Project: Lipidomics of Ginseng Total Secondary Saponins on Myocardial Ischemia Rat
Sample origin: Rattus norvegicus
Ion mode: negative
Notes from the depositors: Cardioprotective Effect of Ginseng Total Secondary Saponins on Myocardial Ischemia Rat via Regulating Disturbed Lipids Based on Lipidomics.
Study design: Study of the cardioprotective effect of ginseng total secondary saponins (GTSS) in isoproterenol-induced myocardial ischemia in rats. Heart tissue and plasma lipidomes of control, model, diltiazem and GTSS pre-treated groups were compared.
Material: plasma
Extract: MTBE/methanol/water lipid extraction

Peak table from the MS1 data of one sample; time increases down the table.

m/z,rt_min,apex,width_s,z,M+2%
724.507,4.41,1.5e3,28,-,-
815.568,5.70,4.2e3,3,-,-
740.493,5.72,2.2e3,13,-,-
741.497,6.98,1.9e3,11,-,-
713.474,7.01,2.7e3,7,-,-
580.288,7.03,2.6e3,7,-,-
586.316,7.10,6.2e3,9,1,-
1031.636,7.30,4.4e3,5,-,-
478.295,7.32,2.8e3,8,-,-
555.306,7.32,2.4e3,9,-,-
742.500,7.47,1.7e3,5,-,-
854.503,7.47,1.4e3,5,-,-
1045.650,7.50,4.0e3,5,1,-
904.577,7.50,2.2e3,33,-,-
588.308,7.50,1.9e3,4,-,-
1069.651,7.52,5.1e3,5,-,-
594.303,7.52,3.2e3,7,-,-
612.311,7.54,1.2e3,8,-,-
552.310,7.58,2.9e3,8,-,-
680.319,7.60,5.6e3,8,1,-
694.289,7.61,2.5e3,14,-,-
1155.668,7.63,5.4e3,7,1,-
554.303,7.65,3.5e3,12,-,-
580.299,7.65,2.7e3,11,-,-
1151.653,7.67,3.7e3,8,-,-
610.419,7.67,2.6e3,13,-,-
588.259,7.67,2.3e3,8,-,-
677.498,7.67,1.5e3,7,-,-
1175.656,7.69,5.8e3,9,-,-
1124.657,7.69,2.8e3,5,-,-
588.076,7.69,9.6e2,4,-,-
579.306,7.70,2.3e3,9,-,-
632.357,7.70,2.2e3,7,-,-
589.355,7.70,2.2e3,12,-,-
524.278,7.70,2.1e3,5,-,-
1084.631,7.70,1.5e3,9,-,-
602.386,7.72,1.8e3,12,-,-
1019.614,7.74,6.0e3,7,1,-
600.390,7.74,4.2e3,32,-,-
718.289,7.74,2.6e3,14,-,-
949.672,7.74,1.6e3,14,-,-
476.279,7.76,5.7e3,7,-,-
791.491,7.76,4.4e3,33,1,-
995.614,7.78,6.0e3,5,1,-
828.555,7.78,5.3e3,15,1,-
882.550,7.83,4.6e3,4,-,-
540.195,7.83,1.3e3,20,-,-
540.516,7.83,9.2e2,11,-,-
552.331,7.85,6.2e3,8,-,-
540.254,7.85,1.8e3,23,-,-
540.247,7.85,1.6e3,22,-,-
541.350,7.85,1.4e3,10,-,-
541.403,7.85,7.8e2,13,-,-
627.409,7.87,3.3e3,21,-,-
625.309,7.87,1.9e3,9,-,-
717.477,7.87,1.1e3,10,-,-
540.151,7.87,9.8e2,15,-,-
540.477,7.87,9.2e2,19,-,-
598.290,7.89,2.1e3,15,-,-
540.230,7.90,1.3e3,20,-,-
676.306,7.94,3.9e3,5,-,-
716.475,7.94,3.6e3,30,-,-
541.313,7.94,1.9e3,23,-,-
792.494,7.94,1.5e3,7,-,-
670.289,7.96,4.2e3,17,1,-
540.224,7.96,1.8e3,22,-,-
539.928,7.96,7.3e2,8,-,-
541.316,7.98,2.9e3,14,-,-
624.292,7.98,2.7e3,9,-,-
532.299,7.98,2.6e3,22,-,-
540.482,7.98,1.0e3,21,-,-
1053.659,8.00,5.0e3,20,-,-
541.324,8.00,3.9e3,16,-,-
939.666,8.00,2.2e3,4,-,-
550.352,8.00,1.9e3,5,-,-
1103.614,8.00,1.7e3,14,-,-
540.234,8.00,1.5e3,24,3,-
541.422,8.00,1.1e3,16,-,-
1036.725,8.01,1.6e3,12,-,-
540.438,8.01,1.2e3,17,-,-
541.392,8.01,1.1e3,20,-,-
1035.499,8.03,2.1e3,12,-,-
540.258,8.03,1.4e3,25,-,-
540.444,8.03,1.3e3,17,-,-
540.206,8.03,1.1e3,14,-,-
1035.878,8.03,1.1e3,4,-,-
1036.872,8.05,1.3e3,9,-,-
540.532,8.05,1.1e3,9,-,-
1035.916,8.05,1.1e3,9,2,-
540.650,8.05,9.2e2,11,-,-
541.459,8.05,9.0e2,9,-,-
1036.582,8.07,1.8e3,9,-,-
1036.764,8.07,1.7e3,10,-,-
1035.417,8.07,1.3e3,12,3,-
579.341,8.07,1.2e3,11,-,-
540.080,8.07,1.2e3,15,-,-
610.419,8.09,2.9e3,12,-,-
677.496,8.09,2.7e3,12,-,-
517.840,8.09,2.6e3,11,-,-
1035.385,8.09,1.5e3,12,3,-
540.108,8.09,8.2e2,9,-,-
1105.659,8.10,3.9e3,19,-,-
540.422,8.10,1.8e3,23,-,-
584.357,8.12,4.0e3,15,-,-
540.403,8.12,1.7e3,22,-,-
540.511,8.12,8.9e2,9,-,-
558.324,8.14,5.6e3,25,-,-
452.279,8.14,3.3e3,4,-,-
540.143,8.14,9.2e2,22,-,-
827.563,8.18,6.1e3,22,-,-
676.306,8.18,3.4e3,7,-,-
602.388,8.18,1.7e3,5,-,-
598.291,8.18,1.6e3,5,-,-
854.582,8.20,5.9e3,23,-,-
452.279,8.20,3.8e3,5,-,-
973.631,8.20,2.6e3,7,-,-
742.500,8.21,2.6e3,17,-,-
1078.673,8.30,1.8e3,12,-,-
702.322,8.32,4.6e3,11,-,-
828.556,8.32,4.1e3,10,1,-
558.316,8.32,3.8e3,7,-,-
1104.689,8.32,2.6e3,7,-,-
651.325,8.32,1.9e3,13,-,-
1155.687,8.34,4.4e3,7,1,-
791.491,8.34,4.4e3,21,-,-
600.390,8.34,4.3e3,23,-,-
624.306,8.34,2.6e3,7,-,-
696.305,8.36,3.6e3,11,-,-
506.318,8.36,2.8e3,10,-,-
610.373,8.36,1.9e3,8,-,-
566.418,8.38,1.3e3,7,-,-
650.308,8.40,1.6e3,14,-,-
1075.697,8.41,4.9e3,11,1,-
855.585,8.41,1.4e3,14,-,-
566.450,8.41,9.2e2,12,-,-
594.339,8.43,4.9e3,5,-,-
524.337,8.45,5.7e3,8,-,-
999.644,8.45,2.2e3,8,-,-
949.673,8.45,2.2e3,44,-,-
792.495,8.45,2.1e3,13,-,-
478.295,8.47,5.0e3,8,-,-
860.550,8.50,3.3e3,5,-,-
571.337,8.58,2.8e3,14,-,-
1063.698,8.60,4.2e3,4,-,-
494.326,8.60,3.0e3,8,-,-
828.554,8.61,1.5e3,10,-,-
620.355,8.69,3.2e3,5,-,-
508.331,8.85,1.5e3,7,-,-
627.409,8.87,3.2e3,19,-,-
568.201,8.89,1.2e3,5,-,-
904.577,8.91,3.0e3,11,-,-
568.726,8.91,1.1e3,21,-,-
704.338,8.92,4.9e3,14,-,-
626.321,8.92,4.2e3,15,-,-
638.356,8.92,3.9e3,7,-,-
569.414,8.92,1.2e3,4,-,-
568.639,8.92,8.2e2,7,-,-
742.500,9.00,2.5e3,14,-,-
568.129,9.02,1.6e3,18,-,-
791.491,9.03,4.2e3,20,-,-
568.092,9.03,1.1e3,16,-,-
567.898,9.03,8.0e2,5,-,-
1083.700,9.05,2.0e3,13,-,-
568.564,9.05,1.5e3,17,-,-
568.030,9.05,1.3e3,11,-,-
569.344,9.09,5.1e3,6,1,-
570.358,9.09,2.7e3,13,-,-
568.265,9.11,4.0e3,12,3,-
1091.790,9.11,2.2e3,13,1,-
568.137,9.11,1.9e3,12,3,-
568.108,9.11,1.8e3,10,2,-
568.059,9.11,1.5e3,21,-,-
569.166,9.11,1.5e3,6,-,-
568.718,9.11,1.4e3,5,-,-
568.096,9.11,1.3e3,12,2,-
568.709,9.11,1.3e3,11,-,-
612.351,9.11,1.1e3,19,-,-
560.331,9.12,4.6e3,24,-,-
677.497,9.12,3.2e3,19,-,-
1092.825,9.12,1.8e3,10,-,-
569.273,9.12,1.7e3,18,-,-
568.020,9.12,1.7e3,10,2,-
568.115,9.12,1.7e3,10,2,-
568.689,9.12,1.5e3,17,2,-
568.066,9.12,1.5e3,18,2,-
569.285,9.12,1.5e3,11,-,-
568.638,9.12,1.5e3,12,-,-
568.010,9.12,1.5e3,13,-,-
568.049,9.12,1.4e3,14,-,-
568.656,9.12,1.2e3,9,-,-
567.903,9.12,1.1e3,13,-,-
568.753,9.12,1.1e3,9,2,-
568.042,9.12,9.9e2,17,-,-
569.377,9.14,3.8e3,14,-,-
610.419,9.14,3.7e3,11,-,-
559.337,9.14,3.5e3,23,-,-
545.873,9.14,3.0e3,9,2,-
1092.857,9.14,2.0e3,9,-,-
568.680,9.14,1.8e3,11,-,-
568.131,9.14,1.8e3,12,3,-
568.071,9.14,1.8e3,10,2,-
568.662,9.14,1.7e3,9,3,-
568.120,9.14,1.7e3,7,2,-
568.761,9.14,1.6e3,6,2,-
568.143,9.14,1.6e3,27,2,-
568.054,9.14,1.6e3,7,2,-
567.885,9.14,1.5e3,9,3,-
568.001,9.14,1.4e3,5,-,-
567.994,9.14,1.3e3,9,-,-
568.736,9.14,1.1e3,11,2,-
567.917,9.14,1.1e3,5,-,-
568.960,9.14,1.1e3,11,3,-
568.782,9.14,9.3e2,15,-,-
794.592,9.16,4.5e3,10,-,-
1161.722,9.16,4.5e3,10,-,-
568.100,9.16,1.9e3,13,2,-
568.147,9.16,1.8e3,10,3,-
568.634,9.16,1.7e3,12,-,-
568.644,9.16,1.6e3,11,2,-
1092.886,9.16,1.6e3,6,-,-
568.698,9.16,1.6e3,11,2,-
568.083,9.16,1.3e3,16,-,-
568.776,9.16,1.2e3,11,-,-
569.226,9.16,1.2e3,12,-,-
569.245,9.16,1.2e3,17,-,-
568.747,9.16,1.0e3,11,-,-
508.333,9.18,4.0e3,18,-,-
612.388,9.18,3.5e3,16,-,-
1091.499,9.18,1.6e3,9,-,-
568.035,9.18,1.1e3,7,-,-
698.321,9.19,5.2e3,25,-,-
480.303,9.19,4.3e3,11,-,-
1082.703,9.19,3.6e3,14,-,-
791.491,9.21,5.8e3,7,-,-
652.324,9.21,5.5e3,6,-,-
653.339,9.21,3.4e3,8,-,-
762.514,9.21,2.9e3,4,-,-
626.321,9.21,2.6e3,9,-,-
704.338,9.23,5.6e3,7,-,-
627.409,9.23,4.1e3,5,-,-
600.390,9.25,5.7e3,9,-,-
607.373,9.25,1.1e3,10,-,-
1117.747,9.30,6.2e3,8,1,-
584.350,9.30,3.7e3,7,-,-
534.358,9.34,5.0e3,4,-,-
611.368,9.34,2.8e3,8,-,-
522.357,9.48,3.1e3,5,-,-
730.407,9.50,2.9e3,7,-,-
552.368,9.52,3.8e3,5,-,-
473.284,9.54,4.5e3,10,-,-
600.391,9.54,1.8e3,11,-,-
620.394,9.56,2.7e3,8,-,-
599.369,9.59,2.2e3,14,-,-
655.474,9.61,4.6e3,4,-,-
627.410,9.72,5.0e3,14,-,-
714.413,9.72,2.4e3,7,1,-
629.456,9.74,5.7e3,5,-,-
828.571,9.76,2.4e3,5,-,-
966.664,9.78,4.1e3,9,-,-
540.332,9.78,3.7e3,19,-,-
981.742,9.78,3.5e3,7,1,-
636.350,9.78,2.4e3,10,-,-
583.474,9.79,3.2e3,5,-,-
628.413,9.79,1.5e3,8,-,-
600.391,9.81,3.1e3,11,-,-
418.293,9.81,1.4e3,7,-,-
1017.708,9.83,2.0e3,5,-,-
740.475,9.85,1.8e3,13,-,-
684.366,9.87,4.6e3,4,-,-
728.392,9.92,5.0e3,4,-,-
681.297,10.03,5.4e3,4,-,-
664.382,10.05,3.3e3,5,-,-
536.373,10.07,2.2e3,8,-,-
746.403,10.20,3.8e3,7,-,-
792.408,10.21,5.0e3,7,-,-
782.380,10.21,4.0e3,5,-,-
838.594,10.21,2.9e3,8,-,-
939.645,10.23,5.2e3,4,-,-
966.664,10.23,3.7e3,4,-,-
1143.812,10.25,2.5e3,4,-,-
533.293,10.30,5.5e3,8,-,-
844.402,10.32,5.9e3,3,-,-
648.426,10.36,3.7e3,4,-,-
677.498,10.40,4.6e3,5,-,-
966.664,10.40,3.6e3,10,-,-
742.500,10.41,5.7e3,10,-,-
610.419,10.41,5.6e3,7,-,-
600.391,10.41,5.4e3,9,1,-
939.645,10.41,5.2e3,7,1,-
627.410,10.43,5.6e3,21,-,-
608.430,10.45,3.2e3,4,-,-
610.410,10.45,2.7e3,12,-,-
479.321,10.49,2.0e3,7,-,-
524.278,10.51,6.1e3,5,-,-
996.672,10.51,5.5e3,4,1,-
540.332,10.60,2.0e3,21,-,-
745.364,10.60,1.4e3,5,-,-
744.207,10.61,1.3e3,7,3,-
663.473,10.63,6.1e3,7,-,-
569.366,10.74,2.0e3,9,-,-
577.376,10.82,3.7e3,7,-,-
627.409,10.98,5.4e3,11,1,-
600.391,10.98,4.0e3,12,-,-
699.422,10.98,2.7e3,11,-,-
726.449,11.02,6.0e3,7,-,-
621.438,11.02,4.0e3,5,-,-
772.455,11.03,6.0e3,8,-,-
789.445,11.05,3.5e3,5,-,-
677.498,11.05,2.7e3,7,-,-
894.477,11.09,3.1e3,4,-,-
637.350,11.31,4.9e3,4,-,-
664.368,11.31,4.9e3,4,-,-
717.520,11.31,3.5e3,5,-,-
601.373,11.31,3.0e3,4,-,-
715.365,11.31,2.8e3,7,-,-
790.458,11.40,5.3e3,4,-,-
817.551,11.42,3.1e3,5,-,-
568.363,11.42,2.5e3,21,-,-
763.561,11.54,4.8e3,8,-,-
828.518,11.60,4.3e3,5,-,-
804.473,11.64,5.9e3,8,-,-
814.501,11.64,3.2e3,9,-,-
805.411,11.69,2.5e3,19,-,-
831.492,11.69,2.0e3,8,-,-
768.496,11.71,5.1e3,8,-,-
713.437,11.71,1.3e3,9,-,-
740.446,11.71,1.2e3,10,-,-
872.545,11.73,4.3e3,7,1,-
838.595,11.73,3.7e3,12,-,-
744.423,11.73,2.7e3,11,-,-
788.526,11.73,2.6e3,5,-,-
818.489,11.73,2.2e3,7,-,-
793.503,11.73,1.9e3,5,-,-
853.635,11.73,9.3e2,8,-,-
618.478,11.74,5.5e3,4,-,-
769.503,11.74,4.6e3,4,-,-
838.517,11.74,3.9e3,3,-,-
798.530,11.74,3.7e3,5,-,-
505.352,11.74,3.5e3,7,-,-
698.418,11.74,2.9e3,5,-,-
665.355,11.74,1.5e3,5,-,-
713.498,11.74,1.0e3,12,-,-
479.357,11.76,5.8e3,4,-,-
713.524,11.76,1.3e3,8,-,-
413.279,11.78,5.6e3,9,2,-
949.673,11.78,5.2e3,20,1,-
677.498,11.78,4.4e3,7,-,-
901.545,11.78,3.7e3,8,-,-
829.511,11.78,3.2e3,7,-,-
830.529,11.80,3.9e3,4,-,-
557.458,11.80,3.8e3,8,-,-
814.517,11.80,3.8e3,4,-,-
426.789,11.80,3.5e3,7,-,-
871.498,11.80,3.1e3,4,-,-
836.566,11.80,1.5e3,11,-,-
633.438,11.82,3.1e3,7,-,-
819.505,11.82,2.1e3,5,-,-
826.529,11.82,1.5e3,7,-,-
850.564,11.84,3.7e3,7,-,-
888.534,11.85,3.6e3,4,-,-
736.480,11.85,2.4e3,5,-,-
805.478,11.85,1.9e3,10,-,-
610.419,11.85,1.5e3,13,-,-
882.498,11.85,1.1e3,5,-,-
745.473,11.85,1.0e3,7,-,-
791.491,11.87,3.0e3,11,-,-
745.529,11.87,1.5e3,9,-,-
852.578,11.89,4.5e3,5,-,-
805.540,11.89,2.9e3,4,-,-
821.583,11.91,3.4e3,5,-,-
628.413,11.91,3.2e3,14,-,-
740.476,11.93,2.5e3,12,-,-
765.578,11.94,5.5e3,4,1,-
807.504,11.94,5.4e3,5,-,-
723.523,11.94,2.3e3,5,-,-
814.516,11.96,1.8e3,9,-,-
915.479,11.98,5.1e3,5,-,-
892.533,11.98,5.0e3,7,1,-
942.498,11.98,5.0e3,4,-,-
857.197,11.98,1.1e3,4,-,-
857.233,12.00,1.2e3,4,-,-
759.567,12.02,3.6e3,5,-,-
847.598,12.02,3.4e3,5,-,-
834.477,12.02,1.5e3,8,-,-
790.518,12.04,4.1e3,5,1,-
400.273,12.04,3.7e3,5,-,-
908.522,12.04,3.4e3,9,1,-
729.179,12.05,5.9e3,4,-,-
740.526,12.05,3.3e3,9,-,-
951.523,12.07,4.2e3,7,-,-
441.767,12.07,4.0e3,5,-,-
826.781,12.07,8.9e2,4,-,-
883.593,12.09,1.0e3,4,-,-
839.565,12.13,2.2e3,9,-,-
850.286,12.13,1.3e3,7,-,-
849.521,12.13,1.2e3,5,-,-
850.835,12.15,3.8e3,5,2,-
850.792,12.15,3.5e3,5,-,-
747.857,12.15,3.1e3,4,-,-
850.962,12.15,3.0e3,4,2,-
